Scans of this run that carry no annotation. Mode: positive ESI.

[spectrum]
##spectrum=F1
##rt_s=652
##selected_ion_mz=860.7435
> (82.0748,7)
> (157.1342,7)
> (216.9804,7)
> (227.0029,28)
> (249.2219,7)
> (267.2868,8)
> (272.1809,6)
> (296.2472,7)
> (320.9475,9)
> (440.3861,6)
> (441.4015,100)
> (442.1309,7)
> (442.4081,38)
> (442.4616,7)
> (443.4131,7)
> (454.9722,7)
> (521.4039,7)
> (523.0051,7)
> (529.4069,6)
> (663.5800,7)
> (724.0203,7)
> (813.4249,7)

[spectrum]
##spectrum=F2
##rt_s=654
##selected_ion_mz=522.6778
> (159.0014,27)
> (164.1835,26)
> (184.9305,50)
> (185.0168,27)
> (192.0160,28)
> (216.9865,30)
> (227.0046,33)
> (252.9378,29)
> (266.0259,29)
> (321.2155,28)
> (330.9167,26)
> (388.9363,100)
> (441.3968,61)
> (456.9576,26)
> (456.9959,28)
> (473.9636,29)
> (481.4599,28)
> (483.4800,26)
> (488.4386,35)
> (503.4957,32)
> (519.4471,30)
> (520.7001,44)

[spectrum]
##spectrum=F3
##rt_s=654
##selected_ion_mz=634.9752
> (90.9956,8)
> (159.0016,56)
> (187.0286,9)
> (214.2098,10)
> (227.0050,100)
> (228.0113,10)
> (255.1588,9)
> (295.0039,10)
> (299.2736,9)
> (338.9787,9)
> (363.0128,48)
> (404.4862,10)
> (430.9313,10)
> (431.0189,40)
> (432.0221,10)
> (434.9572,9)
> (499.0169,24)
> (505.6841,8)
> (559.7382,10)
> (565.3328,9)
> (595.5224,16)
> (599.0125,9)

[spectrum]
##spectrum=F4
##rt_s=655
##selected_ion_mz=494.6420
> (122.1154,18)
> (127.1336,18)
> (159.0386,35)
> (200.1108,16)
> (225.1949,16)
> (227.0594,100)
> (243.0360,17)
> (273.1911,18)
> (303.3625,16)
> (318.9393,25)
> (352.3458,16)
> (363.0985,25)
> (383.3706,18)
> (431.1197,17)
> (451.5442,22)
> (457.3628,18)
> (466.0036,25)
> (472.0527,19)
> (488.7865,17)
> (490.0417,18)
> (491.5699,20)
> (492.7846,39)

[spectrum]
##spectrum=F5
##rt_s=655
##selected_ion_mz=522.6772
> (131.0968,44)
> (182.9812,39)
> (184.9783,100)
> (185.0023,38)
> (186.9871,35)
> (217.0306,39)
> (219.0236,40)
> (318.0582,46)
> (321.0176,71)
> (322.0232,47)
> (389.0386,55)
> (407.1396,35)
> (435.1339,35)
> (441.5133,45)
> (443.1020,44)
> (455.3809,38)
> (457.0608,41)
> (505.7805,42)
> (519.7145,42)
> (519.8189,38)
> (520.8236,82)
> (521.0952,53)

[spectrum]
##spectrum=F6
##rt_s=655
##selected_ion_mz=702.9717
> (159.0402,100)
> (159.0627,11)
> (184.2341,11)
> (227.0605,81)
> (228.0592,8)
> (229.2702,10)
> (295.0770,15)
> (299.0658,12)
> (301.3581,8)
> (363.1041,20)
> (367.3988,8)
> (405.1015,10)
> (416.9921,10)
> (429.5043,9)
> (431.1235,63)
> (432.1247,12)
> (499.1443,18)
> (501.6608,9)
> (567.1657,20)
> (619.7112,8)
> (633.7830,11)
> (635.1761,14)

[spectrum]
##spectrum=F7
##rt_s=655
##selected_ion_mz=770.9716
> (106.9763,9)
> (159.0399,21)
> (177.0818,11)
> (195.0959,22)
> (200.2206,9)
> (219.0236,8)
> (227.0602,100)
> (295.0828,9)
> (363.1012,33)
> (385.3690,8)
> (431.1219,31)
> (431.1852,13)
> (475.1244,9)
> (499.1464,40)
> (567.1610,16)
> (568.1628,7)
> (619.0225,9)
> (635.1882,28)
> (636.1920,9)
> (637.2891,9)
> (703.1932,10)
> (766.7434,10)

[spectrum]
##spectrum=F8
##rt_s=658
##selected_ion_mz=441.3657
> (139.0412,6)
> (146.0453,5)
> (151.8472,5)
> (189.1040,5)
> (225.7925,5)
> (227.0581,8)
> (261.0098,5)
> (303.3135,5)
> (305.1261,5)
> (313.2333,6)
> (315.3052,7)
> (330.2223,6)
> (360.3727,6)
> (384.4468,5)
> (403.3919,5)
> (411.0612,5)
> (416.7355,5)
> (419.2346,5)
> (438.7151,100)
> (438.9957,6)
> (439.4899,7)
> (439.7161,56)

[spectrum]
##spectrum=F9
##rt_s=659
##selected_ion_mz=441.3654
> (172.0161,6)
> (227.0585,9)
> (230.8465,7)
> (249.0787,7)
> (261.0148,6)
> (273.1187,8)
> (275.2648,6)
> (286.1110,5)
> (292.9605,7)
> (304.0390,5)
> (309.0304,5)
> (315.3118,7)
> (315.3691,7)
> (317.8842,6)
> (371.3372,8)
> (409.9444,6)
> (434.0507,5)
> (434.0963,6)
> (435.0052,7)
> (438.7152,100)
> (439.4839,9)
> (439.7184,64)

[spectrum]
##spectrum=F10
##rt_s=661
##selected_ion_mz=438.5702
> (159.0428,42)
> (227.0602,51)
> (227.1382,59)
> (231.0373,51)
> (240.8068,55)
> (301.3204,43)
> (302.1088,42)
> (305.3146,42)
> (312.2834,55)
> (315.3173,71)
> (324.8510,76)
> (336.3690,45)
> (365.3567,59)
> (365.9048,56)
> (371.3398,100)
> (371.8122,63)
> (386.6993,47)
> (396.3306,52)
> (407.7670,54)
> (436.4310,44)

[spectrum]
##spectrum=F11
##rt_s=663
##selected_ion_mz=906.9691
> (227.0590,58)
> (228.0685,14)
> (241.2851,8)
> (295.0774,9)
> (315.3085,8)
> (363.0979,20)
> (364.1021,14)
> (431.1250,14)
> (441.5108,100)
> (442.5103,38)
> (443.5247,13)
> (481.4408,8)
> (486.5038,8)
> (489.5673,12)
> (494.8090,20)
> (499.1412,13)
> (635.1832,29)
> (643.7117,9)
> (703.2065,18)
> (771.2206,20)
> (785.1863,8)
> (903.9904,14)

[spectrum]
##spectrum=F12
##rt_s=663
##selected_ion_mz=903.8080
> (141.0530,4)
> (159.0385,7)
> (227.0614,39)
> (285.1750,6)
> (295.0832,6)
> (315.3082,5)
> (363.0969,11)
> (441.5073,100)
> (442.5126,19)
> (459.5463,5)
> (482.8134,5)
> (485.5900,7)
> (489.5720,10)
> (499.1279,5)
> (500.1447,6)
> (635.1785,13)
> (635.5750,9)
> (703.2025,13)
> (771.2248,6)
> (836.1039,5)
> (845.9940,5)
> (857.8071,5)

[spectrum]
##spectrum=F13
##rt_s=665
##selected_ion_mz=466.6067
> (167.9150,60)
> (171.1604,60)
> (184.9808,57)
> (216.8044,87)
> (227.0617,100)
> (233.2692,68)
> (235.9526,69)
> (242.1363,60)
> (266.0869,63)
> (267.0849,57)
> (294.3177,72)
> (320.0561,60)
> (337.0255,72)
> (358.9868,73)
> (381.9095,59)
> (397.4200,63)
> (398.0236,64)
> (425.3546,61)
> (447.9883,61)
> (454.9213,65)
> (457.5364,75)
> (464.7369,92)

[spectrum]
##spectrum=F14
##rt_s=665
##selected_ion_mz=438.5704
> (141.0176,45)
> (153.0319,49)
> (159.0373,48)
> (199.0894,38)
> (252.7489,41)
> (254.9995,40)
> (270.7675,36)
> (272.2474,37)
> (291.1397,36)
> (292.1121,37)
> (314.9478,49)
> (315.3090,100)
> (316.3521,37)
> (316.8125,53)
> (320.1380,53)
> (341.8377,44)
> (349.6856,41)
> (372.3410,46)
> (376.4396,46)
> (395.8183,49)
> (415.4601,35)

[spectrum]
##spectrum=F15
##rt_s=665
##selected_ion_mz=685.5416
> (108.0185,40)
> (159.0407,54)
> (161.2114,44)
> (181.1313,40)
> (207.1299,40)
> (227.0575,100)
> (228.0656,41)
> (263.2495,38)
> (285.9993,59)
> (311.1015,37)
> (321.0291,43)
> (353.0255,44)
> (405.4575,37)
> (407.3076,37)
> (418.9857,41)
> (439.1706,39)
> (479.5601,41)
> (510.9415,38)
> (544.0229,37)
> (571.1553,38)
> (594.1097,43)
> (608.5011,38)

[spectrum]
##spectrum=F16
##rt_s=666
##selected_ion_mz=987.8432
> (184.9776,8)
> (221.0402,9)
> (227.0576,44)
> (263.2594,8)
> (327.2730,10)
> (363.1035,12)
> (389.0389,9)
> (431.1162,14)
> (438.7072,11)
> (439.7466,8)
> (441.5067,100)
> (442.5132,17)
> (443.5191,11)
> (457.0639,10)
> (515.9759,9)
> (569.6539,58)
> (570.5131,9)
> (570.6600,22)
> (661.1125,10)
> (720.1782,9)
> (743.1068,9)
> (984.3372,8)

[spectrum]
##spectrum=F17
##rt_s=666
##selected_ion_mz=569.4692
> (144.1622,10)
> (158.9966,9)
> (159.0384,30)
> (196.2115,11)
> (227.0576,100)
> (228.0634,11)
> (295.0798,28)
> (361.4264,9)
> (363.1028,60)
> (364.0966,14)
> (389.0375,10)
> (431.1171,38)
> (433.1197,10)
> (441.5115,12)
> (457.4739,18)
> (458.4652,10)
> (499.1346,15)
> (503.1931,10)
> (521.8439,9)
> (566.8643,16)
> (567.1653,14)
> (567.8649,10)

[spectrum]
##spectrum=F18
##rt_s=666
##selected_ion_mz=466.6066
> (119.0238,43)
> (149.0974,61)
> (159.0367,56)
> (184.9732,56)
> (197.1524,57)
> (220.1523,40)
> (227.0550,100)
> (243.0502,50)
> (276.0400,67)
> (295.0856,48)
> (296.0748,59)
> (312.2532,49)
> (329.3496,48)
> (332.8235,40)
> (352.9627,44)
> (363.0443,44)
> (373.4084,53)
> (416.9817,41)
> (417.7667,47)
> (462.4622,50)
> (464.4294,42)
> (464.7298,41)

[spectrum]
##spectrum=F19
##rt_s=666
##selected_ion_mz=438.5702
> (100.1231,60)
> (142.0806,44)
> (171.0817,46)
> (186.9806,57)
> (220.1996,71)
> (227.0587,43)
> (228.1851,38)
> (242.9074,46)
> (261.0119,45)
> (301.3219,100)
> (314.1064,45)
> (315.3070,49)
> (319.1829,53)
> (367.1869,44)
> (371.3494,48)
> (372.8969,41)
> (416.4005,38)
> (420.4443,39)
> (421.2612,37)
> (435.3857,29)
> (436.7234,39)

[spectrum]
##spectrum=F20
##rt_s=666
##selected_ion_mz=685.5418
> (159.0342,63)
> (175.0284,59)
> (227.0578,99)
> (267.2173,54)
> (271.9636,58)
> (292.3629,61)
> (343.0338,55)
> (359.2081,76)
> (379.0927,52)
> (380.4117,52)
> (387.3665,63)
> (431.1249,100)
> (459.5256,51)
> (512.0022,52)
> (568.1265,56)
> (618.6872,58)
> (645.7316,62)
> (664.7709,52)
> (666.9431,56)
> (669.7120,56)
> (682.9609,80)
> (683.9550,52)

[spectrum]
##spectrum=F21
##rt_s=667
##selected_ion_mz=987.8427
> (227.0548,12)
> (286.2677,5)
> (434.3718,5)
> (438.7234,6)
> (441.5070,100)
> (442.5098,35)
> (445.0797,6)
> (457.0665,5)
> (457.4731,8)
> (458.4717,7)
> (489.1140,6)
> (499.1495,9)
> (569.5889,5)
> (569.6520,59)
> (570.6591,20)
> (570.7679,5)
> (571.6631,5)
> (635.5177,5)
> (782.9762,5)
> (856.2424,6)
> (918.9551,6)
> (985.0684,5)

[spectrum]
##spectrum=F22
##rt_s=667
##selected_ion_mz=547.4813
> (108.0160,8)
> (164.1359,9)
> (165.0979,9)
> (193.1035,43)
> (211.1280,9)
> (227.0512,18)
> (237.1981,12)
> (243.0428,9)
> (252.9981,9)
> (263.9405,9)
> (305.2842,100)
> (306.2868,31)
> (307.2838,10)
> (323.3041,30)
> (324.3086,14)
> (413.4691,10)
> (431.1332,8)
> (435.4810,12)
> (501.5154,9)
> (509.2490,9)
> (535.1282,8)
> (545.6204,13)

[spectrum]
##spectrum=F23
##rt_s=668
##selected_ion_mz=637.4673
> (159.0386,22)
> (191.1680,9)
> (201.1465,9)
> (227.0568,54)
> (234.0860,8)
> (345.2852,7)
> (363.0009,10)
> (363.0963,39)
> (364.1093,13)
> (431.1182,22)
> (432.1111,8)
> (499.1396,9)
> (511.1174,7)
> (523.5924,9)
> (564.8355,9)
> (569.6511,100)
> (570.6501,47)
> (578.7215,7)
> (593.3385,8)
> (601.2595,7)
> (634.7750,9)
> (635.0181,8)

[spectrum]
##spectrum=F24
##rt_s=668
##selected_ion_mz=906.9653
> (47.9940,12)
> (159.0398,29)
> (227.0580,100)
> (228.0607,20)
> (341.3662,12)
> (363.0982,41)
> (431.1089,18)
> (444.5403,14)
> (467.5043,12)
> (494.8021,37)
> (508.5237,11)
> (525.0694,11)
> (533.1750,11)
> (567.1631,19)
> (575.5458,12)
> (635.1763,27)
> (636.1826,19)
> (703.1931,15)
> (771.2220,18)
> (805.7247,11)
> (813.2241,11)
> (843.9793,11)

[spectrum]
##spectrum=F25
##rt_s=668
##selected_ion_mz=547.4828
> (165.0939,6)
> (192.8342,5)
> (193.1049,37)
> (199.2451,7)
> (208.2155,5)
> (227.0577,7)
> (229.8380,6)
> (247.9777,5)
> (252.9938,6)
> (263.2993,5)
> (273.3364,5)
> (274.0413,7)
> (290.3431,5)
> (305.2799,100)
> (305.3217,5)
> (306.2883,18)
> (307.2802,14)
> (323.2204,8)
> (323.2993,25)
> (324.3038,5)
> (354.9630,6)
> (545.6420,13)

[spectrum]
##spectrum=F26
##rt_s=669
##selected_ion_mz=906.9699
> (109.1153,11)
> (159.0406,26)
> (201.0551,22)
> (227.0582,100)
> (228.0692,20)
> (295.0764,14)
> (363.0988,44)
> (431.1167,16)
> (494.8020,27)
> (521.5099,17)
> (567.1590,12)
> (569.6484,13)
> (635.1841,41)
> (661.6317,12)
> (703.1944,22)
> (771.2194,20)
> (781.1548,14)
> (824.6325,11)
> (839.2316,16)
> (844.1558,15)
> (904.0046,11)
> (905.0038,13)

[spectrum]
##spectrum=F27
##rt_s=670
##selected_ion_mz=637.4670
> (143.1237,4)
> (154.1051,6)
> (159.0007,12)
> (172.8291,4)
> (227.0056,39)
> (228.0116,5)
> (295.0074,8)
> (359.2691,14)
> (363.0099,25)
> (364.0175,4)
> (397.3047,6)
> (431.0174,23)
> (433.0291,6)
> (474.0422,5)
> (499.0141,7)
> (567.0344,12)
> (569.5189,100)
> (569.5826,8)
> (570.5183,52)
> (571.5189,11)
> (589.5651,4)
> (634.5781,5)

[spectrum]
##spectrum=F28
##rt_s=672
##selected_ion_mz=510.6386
> (116.1337,7)
> (227.0079,9)
> (240.9583,9)
> (257.3228,7)
> (265.8445,7)
> (292.8351,10)
> (306.3125,8)
> (306.9563,8)
> (341.0715,8)
> (391.1274,7)
> (392.9838,7)
> (406.3145,8)
> (413.3667,9)
> (421.9217,7)
> (435.0119,7)
> (440.2464,8)
> (441.3989,35)
> (442.4109,16)
> (492.6729,14)
> (507.5667,7)
> (508.5628,8)
> (508.7035,100)

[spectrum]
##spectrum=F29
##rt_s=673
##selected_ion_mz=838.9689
> (159.0398,34)
> (226.7655,7)
> (226.9155,10)
> (227.0584,100)
> (228.0645,16)
> (295.0797,21)
> (298.3134,7)
> (355.0707,10)
> (363.0970,40)
> (381.4271,7)
> (431.1184,40)
> (441.5166,14)
> (499.1372,14)
> (525.5845,7)
> (567.1586,29)
> (569.6586,8)
> (570.6558,9)
> (635.1725,19)
> (703.1996,40)
> (704.1995,8)
> (771.2202,8)
> (836.9905,8)

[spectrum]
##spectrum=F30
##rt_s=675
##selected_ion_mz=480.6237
> (159.0043,7)
> (227.0044,6)
> (234.2451,5)
> (294.0937,4)
> (315.2506,5)
> (338.1592,5)
> (343.2259,4)
> (347.3354,4)
> (381.3983,5)
> (407.3709,5)
> (421.3336,4)
> (422.4744,5)
> (441.4025,100)
> (441.4840,7)
> (441.7267,5)
> (442.4094,30)
> (443.4125,5)
> (445.3782,5)
> (450.8561,5)
> (477.5034,5)
> (478.4957,4)
> (478.9094,4)

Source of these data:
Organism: Cyanobacteria
Instrument: maXis
Preparation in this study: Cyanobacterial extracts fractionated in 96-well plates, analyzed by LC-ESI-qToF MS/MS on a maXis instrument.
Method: LC-ESI-qToF MS/MS, maXis
Title: Cyanobacteria
